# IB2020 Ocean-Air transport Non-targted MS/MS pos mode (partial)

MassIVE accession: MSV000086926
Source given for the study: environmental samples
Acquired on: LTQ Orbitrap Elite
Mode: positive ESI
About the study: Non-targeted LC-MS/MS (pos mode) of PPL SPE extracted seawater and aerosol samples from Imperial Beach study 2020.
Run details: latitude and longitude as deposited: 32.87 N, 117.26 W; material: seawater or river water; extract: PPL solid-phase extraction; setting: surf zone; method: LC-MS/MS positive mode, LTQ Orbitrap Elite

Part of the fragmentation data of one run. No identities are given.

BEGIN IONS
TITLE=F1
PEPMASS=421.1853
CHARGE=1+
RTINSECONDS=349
343.1518 10
357.1674 7
361.1660 7
375.1777 7
377.1532 7
385.1609 7
389.1154 6
389.1612 10
403.1731 13
421.1868 100
END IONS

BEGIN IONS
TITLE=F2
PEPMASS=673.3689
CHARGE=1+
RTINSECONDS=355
156.1015 3
176.1064 46
177.1110 6
184.0728 1
206.1169 6
234.1118 6
330.2182 1
585.3515 34
586.3534 12
673.3669 100
END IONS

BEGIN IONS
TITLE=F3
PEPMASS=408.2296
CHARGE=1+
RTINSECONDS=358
127.0303 1
154.0860 1
164.1064 1
208.1325 1
236.1640 1
308.1765 1
372.2522 1
378.2180 1
408.2290 100
END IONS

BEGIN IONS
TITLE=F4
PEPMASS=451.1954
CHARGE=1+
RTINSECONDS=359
373.1634 5
376.2471 5
391.1369 5
407.1647 6
419.1203 9
419.1756 6
432.3082 10
433.1866 6
433.3123 6
451.2018 100
END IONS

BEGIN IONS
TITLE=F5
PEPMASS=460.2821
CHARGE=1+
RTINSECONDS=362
98.0963 1
123.0806 1
254.2104 12
382.1664 1
392.2765 2
406.2938 54
410.2886 2
424.3041 23
442.1890 1
460.2802 100
END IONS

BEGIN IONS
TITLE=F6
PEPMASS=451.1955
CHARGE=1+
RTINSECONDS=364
187.1087 2
317.1380 2
355.1542 3
373.1624 3
376.2465 4
407.1627 3
419.1214 3
419.1734 5
433.1845 4
451.1976 100
END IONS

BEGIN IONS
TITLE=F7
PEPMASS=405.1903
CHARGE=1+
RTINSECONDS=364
143.1172 8
313.1434 7
327.1586 8
345.1691 8
359.1845 9
361.1613 7
373.1261 8
373.1637 9
387.1782 14
405.1926 100
END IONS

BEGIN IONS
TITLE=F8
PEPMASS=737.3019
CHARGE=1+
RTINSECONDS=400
214.1583 34
229.1817 32
256.2055 15
342.2781 12
477.3455 18
529.3787 5
547.3866 7
591.3763 11
609.3869 100
737.2960 38
END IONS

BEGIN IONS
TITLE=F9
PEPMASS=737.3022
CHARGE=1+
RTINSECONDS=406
101.1125 3
103.0383 4
156.1009 21
214.1579 17
229.1823 16
256.2047 6
477.3424 7
591.3713 8
609.3863 97
737.2946 100
END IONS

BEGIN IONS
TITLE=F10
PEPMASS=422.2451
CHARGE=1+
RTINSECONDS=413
146.0914 4
354.2410 4
390.2175 100
404.2413 4
422.2511 25
END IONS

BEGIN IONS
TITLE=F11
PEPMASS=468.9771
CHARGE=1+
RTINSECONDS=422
169.0124 6
174.0668 13
175.0744 5
176.0779 1
186.0151 2
300.9709 1
324.0611 1
326.9501 1
342.0717 1
468.9756 100
END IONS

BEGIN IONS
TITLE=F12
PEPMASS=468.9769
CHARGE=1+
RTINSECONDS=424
169.0127 6
174.0671 12
175.0748 5
176.0782 1
186.0155 2
300.9710 1
324.0617 1
326.9506 1
342.0724 1
468.9765 100
END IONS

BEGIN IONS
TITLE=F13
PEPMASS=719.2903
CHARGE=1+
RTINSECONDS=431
110.0958 18
214.1588 10
229.1814 14
477.3452 40
478.3491 15
529.3766 16
530.3804 9
591.3766 100
592.3801 46
719.2869 96
END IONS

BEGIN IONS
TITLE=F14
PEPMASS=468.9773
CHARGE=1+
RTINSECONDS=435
169.0124 5
174.0668 11
175.0746 4
186.0150 1
300.9709 1
324.0605 1
326.9499 1
342.0710 1
468.9758 100
END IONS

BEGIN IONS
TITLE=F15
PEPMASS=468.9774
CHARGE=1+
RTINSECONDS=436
169.0126 5
174.0670 11
175.0748 5
186.0154 1
300.9712 1
324.0630 1
326.9506 1
327.0482 1
342.0726 1
468.9764 100
END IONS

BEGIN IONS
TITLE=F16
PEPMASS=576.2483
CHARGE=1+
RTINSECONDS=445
110.0958 2
136.1114 50
140.1065 3
178.1223 4
210.1479 100
412.2590 3
502.2043 3
544.3610 2
558.3588 4
576.2480 18
END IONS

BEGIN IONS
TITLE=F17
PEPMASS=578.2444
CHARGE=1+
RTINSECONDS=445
112.1120 4
136.1114 51
163.1127 4
184.0727 9
210.1479 100
282.1703 7
288.1350 6
528.1901 5
560.3535 5
578.2413 30
END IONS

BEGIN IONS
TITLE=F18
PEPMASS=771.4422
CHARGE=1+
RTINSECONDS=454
86.8755 5
387.2648 5
405.2745 8
480.2931 13
482.3085 6
488.0626 5
675.4059 9
693.4257 30
711.4413 100
753.4241 14
END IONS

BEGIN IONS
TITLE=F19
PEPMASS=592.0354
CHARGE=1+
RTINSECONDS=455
96.0802 5
240.1143 4
258.1243 24
354.1373 6
372.1474 100
374.1444 38
429.9898 4
454.0703 7
574.0233 5
592.0338 40
END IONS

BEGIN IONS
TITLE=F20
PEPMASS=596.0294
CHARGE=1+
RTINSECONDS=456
258.1245 15
260.1213 17
356.1339 6
372.1472 22
373.1508 7
374.1447 100
375.1480 11
376.1420 38
456.0687 9
596.0288 40
END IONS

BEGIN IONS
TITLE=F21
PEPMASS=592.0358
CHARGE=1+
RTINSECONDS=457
104.1061 6
184.0724 19
258.1247 24
354.1367 8
372.1475 100
373.1503 5
374.1448 35
454.0712 7
519.3115 7
592.0339 41
END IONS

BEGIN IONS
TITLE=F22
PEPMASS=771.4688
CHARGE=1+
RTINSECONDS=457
195.9456 2
251.8266 2
263.1622 2
378.7881 2
548.2976 2
675.4142 6
693.4331 10
711.4465 39
753.4404 7
771.4664 100
END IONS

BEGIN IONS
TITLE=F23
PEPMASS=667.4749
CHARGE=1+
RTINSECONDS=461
109.0646 3
151.0746 3
163.8384 3
167.1063 6
173.0961 3
184.0737 5
299.6886 3
465.8622 3
477.3814 3
667.4768 100
END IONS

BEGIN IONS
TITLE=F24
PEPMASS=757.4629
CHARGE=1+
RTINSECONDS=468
108.8837 7
154.9155 7
274.0889 7
277.9872 7
368.7654 9
405.2696 13
707.4221 38
725.4384 40
739.4365 15
757.4628 100
END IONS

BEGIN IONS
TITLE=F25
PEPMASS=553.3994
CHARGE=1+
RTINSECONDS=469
103.9551 6
183.9252 7
297.0365 6
313.9162 6
334.0350 6
480.1116 7
491.0817 6
535.3831 11
536.3855 14
553.3981 100
END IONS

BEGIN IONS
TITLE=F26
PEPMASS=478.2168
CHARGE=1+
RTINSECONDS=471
112.1114 100
113.1146 5
238.2155 7
332.2932 4
350.3038 42
351.3070 7
478.2150 11
END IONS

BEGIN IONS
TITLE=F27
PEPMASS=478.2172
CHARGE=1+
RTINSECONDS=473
112.1114 100
238.2153 8
332.2934 5
350.3035 45
478.2112 18
END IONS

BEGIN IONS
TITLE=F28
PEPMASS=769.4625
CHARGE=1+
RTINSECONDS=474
186.1119 1
602.3220 2
617.0029 2
691.4308 10
709.4390 34
710.4338 3
751.4403 7
769.4614 100
END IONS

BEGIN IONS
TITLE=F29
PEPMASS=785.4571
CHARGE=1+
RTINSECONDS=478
186.1115 44
187.1154 10
394.2567 8
512.3529 7
530.3663 15
689.4076 11
707.4238 19
725.4316 69
726.4241 10
785.4571 100
END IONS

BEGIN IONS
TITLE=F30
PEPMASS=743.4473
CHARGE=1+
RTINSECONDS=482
184.0722 2
212.1637 3
528.3286 2
530.3405 2
689.4094 2
693.4064 2
707.4153 6
711.4171 7
725.4372 11
743.4461 100
END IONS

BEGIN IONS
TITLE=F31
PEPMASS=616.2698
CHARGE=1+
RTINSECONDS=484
144.1012 2
236.1484 4
470.3456 25
471.3485 8
488.3560 100
489.3592 38
616.2672 4
END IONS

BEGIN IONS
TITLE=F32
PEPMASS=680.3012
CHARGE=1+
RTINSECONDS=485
163.9016 35
258.9423 38
282.2059 67
358.8449 35
438.1113 41
453.9077 37
526.7033 34
534.3754 93
552.3813 100
555.2795 34
END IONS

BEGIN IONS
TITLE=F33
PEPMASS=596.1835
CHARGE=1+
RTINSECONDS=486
258.1246 22
260.1216 24
312.2156 10
372.1474 27
373.1520 24
374.1446 100
375.1481 53
376.1430 40
560.4200 15
578.4293 23
END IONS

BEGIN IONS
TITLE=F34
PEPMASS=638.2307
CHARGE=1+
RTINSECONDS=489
86.0959 4
104.1063 37
105.1096 3
184.0725 100
185.0760 7
229.1812 2
492.3062 4
493.3071 2
510.3565 47
511.3600 15
END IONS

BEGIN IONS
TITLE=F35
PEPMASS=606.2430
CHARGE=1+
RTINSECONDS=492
184.0726 2
229.1814 10
256.2046 6
434.3376 3
478.3292 29
479.3332 2
573.3949 5
574.3998 4
587.4062 1
606.2398 100
END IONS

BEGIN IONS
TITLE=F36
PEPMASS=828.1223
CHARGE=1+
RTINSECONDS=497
346.1852 7
373.2093 3
386.2151 3
412.2307 3
466.2777 11
536.3192 100
538.3344 35
572.2909 5
664.2203 4
700.1975 3
END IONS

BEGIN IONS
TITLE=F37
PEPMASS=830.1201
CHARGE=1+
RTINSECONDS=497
184.0727 6
346.1843 9
373.2071 4
386.2162 5
466.2782 13
536.3193 100
538.3317 61
540.3417 10
574.2973 6
664.2242 5
END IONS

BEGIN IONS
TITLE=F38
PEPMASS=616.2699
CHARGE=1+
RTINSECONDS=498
90.0111 4
104.1060 5
197.8371 4
236.1481 28
397.0199 4
425.3501 4
470.3441 44
488.3557 100
567.1010 4
616.2725 13
END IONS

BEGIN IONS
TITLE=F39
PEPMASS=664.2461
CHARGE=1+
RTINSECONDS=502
104.1064 35
141.0518 5
184.0722 100
204.1493 6
312.2157 10
536.3253 11
581.2836 7
620.4431 10
627.7134 5
646.4044 14
END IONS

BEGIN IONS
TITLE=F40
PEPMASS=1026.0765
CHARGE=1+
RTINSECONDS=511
190.1061 7
360.1992 6
440.2621 7
536.3190 9
606.3600 100
607.3638 17
608.3757 48
609.3804 7
642.3361 6
734.2715 7
END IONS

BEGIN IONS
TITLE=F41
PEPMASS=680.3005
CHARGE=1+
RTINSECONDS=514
156.1010 40
196.1322 9
282.2045 23
310.2002 34
460.3412 12
478.3510 19
516.3660 33
534.3752 100
552.3869 51
662.2857 21
END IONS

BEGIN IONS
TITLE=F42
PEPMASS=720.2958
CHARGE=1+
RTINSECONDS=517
51.8941 2
53.8950 2
129.9372 2
133.1001 2
183.2269 2
203.1037 2
296.2773 2
491.2948 5
534.3362 3
592.3804 100
END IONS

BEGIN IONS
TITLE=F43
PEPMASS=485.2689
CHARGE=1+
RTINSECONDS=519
121.0677 2
139.0148 24
177.0303 3
195.0411 2
201.0337 3
211.2049 2
213.0514 9
285.2412 100
286.2446 18
405.2384 5
END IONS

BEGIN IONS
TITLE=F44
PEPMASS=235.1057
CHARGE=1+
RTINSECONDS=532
111.0531 22
151.0385 56
152.0417 3
235.1053 100
END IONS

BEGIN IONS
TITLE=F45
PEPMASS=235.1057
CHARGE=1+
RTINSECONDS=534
111.0532 17
151.0386 46
152.0418 1
235.1055 100
END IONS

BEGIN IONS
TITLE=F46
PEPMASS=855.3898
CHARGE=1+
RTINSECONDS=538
133.1003 8
139.0154 15
149.0965 14
155.0155 8
159.1168 12
177.0912 8
184.0728 24
203.1421 12
266.2214 8
855.3770 100
END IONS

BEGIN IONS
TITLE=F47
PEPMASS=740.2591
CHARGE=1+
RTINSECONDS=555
132.1014 8
400.2307 6
440.2619 5
480.2959 4
574.3711 100
575.3745 44
576.3824 54
577.3889 16
578.3927 8
612.3458 6
END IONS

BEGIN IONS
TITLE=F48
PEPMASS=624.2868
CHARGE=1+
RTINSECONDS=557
156.1011 4
434.2624 3
490.2883 4
508.2990 14
525.3141 3
526.3098 100
527.3123 9
580.4094 4
606.2764 6
624.2812 27
END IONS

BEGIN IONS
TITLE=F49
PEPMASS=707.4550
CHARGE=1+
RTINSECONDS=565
158.0802 1
184.0725 3
635.2241 1
677.2290 1
693.2243 1
707.4523 100
END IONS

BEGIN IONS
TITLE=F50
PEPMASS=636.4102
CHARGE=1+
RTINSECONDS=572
156.1015 4
184.0725 19
240.1567 2
426.3340 5
444.3452 8
500.3716 12
518.3812 37
562.3625 2
618.3942 5
636.4079 100
END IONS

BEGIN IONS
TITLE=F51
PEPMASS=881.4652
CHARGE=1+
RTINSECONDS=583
62.9167 1
67.9203 1
184.0734 1
270.8172 1
381.9263 1
428.7962 1
837.4590 2
850.3860 1
881.4597 100
END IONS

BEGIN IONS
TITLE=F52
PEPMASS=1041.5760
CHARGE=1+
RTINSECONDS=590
148.8428 3
178.0459 4
296.2735 3
395.9759 3
629.7404 3
645.3137 8
696.2751 3
1009.5430 31
1010.5350 5
1041.5686 100
END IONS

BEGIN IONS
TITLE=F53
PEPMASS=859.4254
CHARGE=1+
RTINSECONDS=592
184.0727 8
299.1363 8
311.1377 100
313.1538 16
490.2321 23
491.2399 9
541.2669 11
559.2769 22
597.2682 17
610.2761 8
END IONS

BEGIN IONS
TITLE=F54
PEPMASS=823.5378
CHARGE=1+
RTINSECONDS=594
104.1067 3
184.0734 4
288.3243 2
362.9720 2
442.5277 2
503.4738 2
549.3096 2
637.2417 2
691.0035 2
823.5380 100
END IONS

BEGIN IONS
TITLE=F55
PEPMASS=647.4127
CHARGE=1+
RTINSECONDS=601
109.1007 85
135.1161 68
145.1006 75
151.0748 76
157.1010 85
163.1111 68
184.0726 100
207.1373 84
221.1535 85
629.3679 72
END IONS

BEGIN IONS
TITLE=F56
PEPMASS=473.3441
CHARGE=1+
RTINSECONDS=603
455.2721 2
473.3424 100
END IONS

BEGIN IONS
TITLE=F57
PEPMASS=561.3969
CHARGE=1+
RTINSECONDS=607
123.1167 1
561.3939 100
END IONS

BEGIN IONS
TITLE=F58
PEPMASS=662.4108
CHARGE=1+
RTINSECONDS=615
117.0539 8
184.0714 4
202.1792 18
463.2545 5
477.2696 5
535.3112 4
544.3511 4
589.3527 7
590.3581 26
662.4169 100
END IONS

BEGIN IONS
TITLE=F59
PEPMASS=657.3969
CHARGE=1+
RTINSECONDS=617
597.3741 1
657.3944 100
END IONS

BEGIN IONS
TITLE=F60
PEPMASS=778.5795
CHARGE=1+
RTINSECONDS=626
86.0959 17
184.0726 100
199.1797 23
213.1590 25
227.1742 65
326.2419 52
340.2582 62
439.3260 31
453.3401 16
476.3334 12
END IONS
